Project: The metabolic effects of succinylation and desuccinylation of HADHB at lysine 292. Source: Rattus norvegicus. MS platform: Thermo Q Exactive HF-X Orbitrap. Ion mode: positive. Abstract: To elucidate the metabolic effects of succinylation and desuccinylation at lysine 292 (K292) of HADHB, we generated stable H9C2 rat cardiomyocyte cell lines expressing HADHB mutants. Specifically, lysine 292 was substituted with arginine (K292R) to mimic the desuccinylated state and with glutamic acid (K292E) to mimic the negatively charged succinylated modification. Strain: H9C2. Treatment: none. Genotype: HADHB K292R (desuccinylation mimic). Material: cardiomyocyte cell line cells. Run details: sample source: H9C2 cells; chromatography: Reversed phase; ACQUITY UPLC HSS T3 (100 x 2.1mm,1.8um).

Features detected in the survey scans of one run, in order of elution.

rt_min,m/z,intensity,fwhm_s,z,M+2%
3.49,149.1177,9.8e5,6,-,-
3.50,726.4327,2.8e6,5,2,-
3.50,387.1430,2.0e6,5,-,-
3.50,269.1358,1.4e6,18,-,-
3.50,372.2583,1.3e6,7,-,-
3.50,558.3122,1.2e6,6,-,-
3.50,313.3608,1.0e6,17,-,-
3.50,708.9112,1.0e6,5,-,-
3.50,375.4301,9.7e5,27,-,-
3.52,564.3586,1.2e7,5,1,-
3.52,577.3223,7.6e6,6,3,-
3.52,290.1428,3.4e6,5,-,-
3.52,569.3135,3.0e6,6,-,-
3.52,441.0898,2.9e6,6,-,-
3.52,547.3324,2.3e6,5,-,-
3.52,549.8083,2.2e6,4,2,-
3.52,640.3278,2.2e6,6,2,-
3.52,301.0189,2.1e6,16,-,-
3.52,510.1564,1.8e6,11,-,-
3.52,585.2874,1.6e6,7,-,-
3.52,464.2073,1.5e6,11,-,-
3.52,586.9641,1.2e6,5,-,-
3.52,104.0307,9.4e5,32,-,-
3.52,111.5413,8.2e5,41,-,-
3.53,518.6286,4.5e6,6,3,-
3.53,827.9272,1.5e6,5,2,-
3.53,530.0828,1.2e6,16,-,-
3.53,312.1250,1.2e6,5,-,-
3.53,356.1163,1.2e6,8,-,-
3.53,192.1024,9.7e5,6,-,-
3.54,160.0429,6.7e6,8,-,-
3.54,335.1063,3.6e6,8,-,-
3.54,114.0377,2.1e6,8,-,-
3.54,740.9391,1.4e6,6,-,-
3.54,88.2772,1.4e6,8,-,-
3.54,519.6317,1.3e6,5,-,-
3.54,128.0531,1.2e6,8,-,-
3.54,316.2242,1.2e6,4,-,-
3.54,311.1219,1.1e6,7,-,-
3.54,263.0846,1.1e6,6,-,-
3.54,426.5050,1.1e6,5,-,-
3.54,439.6371,9.1e5,6,-,-
3.55,375.0993,7.1e6,9,1,-
3.55,84.0643,6.9e6,106,-,-
3.55,604.8102,1.7e6,6,2,-
3.57,670.1688,3.5e6,5,-,-
3.57,375.2293,1.5e6,18,-,-
3.57,361.2223,1.4e6,8,-,-
3.57,634.8668,1.3e6,6,2,-
3.57,301.3542,1.3e6,30,-,-
3.57,271.1156,1.3e6,8,-,-
3.57,83.0662,1.1e6,17,-,-
3.57,174.0587,1.1e6,7,-,-
3.57,397.0822,1.0e6,8,-,-
3.57,88.2806,8.4e5,11,-,-
3.58,519.2955,2.5e6,8,-,-
3.58,359.1344,2.1e6,5,-,-
3.58,187.0455,1.9e6,125,-,-
3.58,180.6539,9.3e5,4,-,-
3.59,669.7626,6.0e6,5,-,-
3.59,669.9674,4.2e6,7,-,-
3.59,709.0450,3.7e6,5,3,-
3.59,303.1773,3.3e6,7,-,-
3.59,669.5676,2.3e6,5,-,-
3.59,281.1955,2.2e6,7,-,-
3.59,152.0163,1.4e6,7,-,-
3.59,659.5626,1.2e6,6,-,-
3.60,608.3869,3.9e6,5,1,-
3.60,301.1867,2.4e6,10,-,-
3.60,670.3677,2.3e6,5,-,-
3.60,709.6429,1.7e6,11,-,-
3.60,827.9200,1.5e6,20,-,-
3.60,155.1181,1.4e6,5,-,-
3.60,120.9664,9.6e5,68,-,-
3.60,613.3376,9.1e5,4,-,-
3.60,177.1121,9.0e5,21,-,-
3.62,272.1318,6.5e6,11,-,-
3.62,625.1051,2.7e6,8,-,-
3.62,624.9046,2.5e6,5,-,-
3.62,624.7052,1.7e6,5,-,-
3.62,257.1027,1.6e6,5,-,-
3.62,672.5714,1.3e6,8,-,-
3.62,126.0333,8.2e5,47,-,-
3.62,625.5006,8.0e5,5,-,-
3.63,123.0808,6.7e6,9,1,-
3.63,255.1205,3.7e6,13,-,-
3.63,672.7677,2.0e6,5,-,-
3.63,625.2993,1.6e6,7,-,-
3.63,506.2164,1.6e6,11,-,-
3.63,375.6312,8.8e5,6,-,-
3.64,654.8953,1.4e6,5,2,-
3.64,672.3657,1.1e6,5,-,-
3.64,416.2858,1.0e6,6,-,-
3.64,398.7266,1.0e6,5,-,-
3.64,236.9568,8.5e5,63,-,-
3.64,238.1083,8.1e5,5,-,-
3.65,881.6047,1.2e6,8,-,-
3.65,537.9756,1.0e6,6,-,-
3.65,312.2012,9.9e5,5,-,-
3.67,436.1738,6.7e6,6,1,-
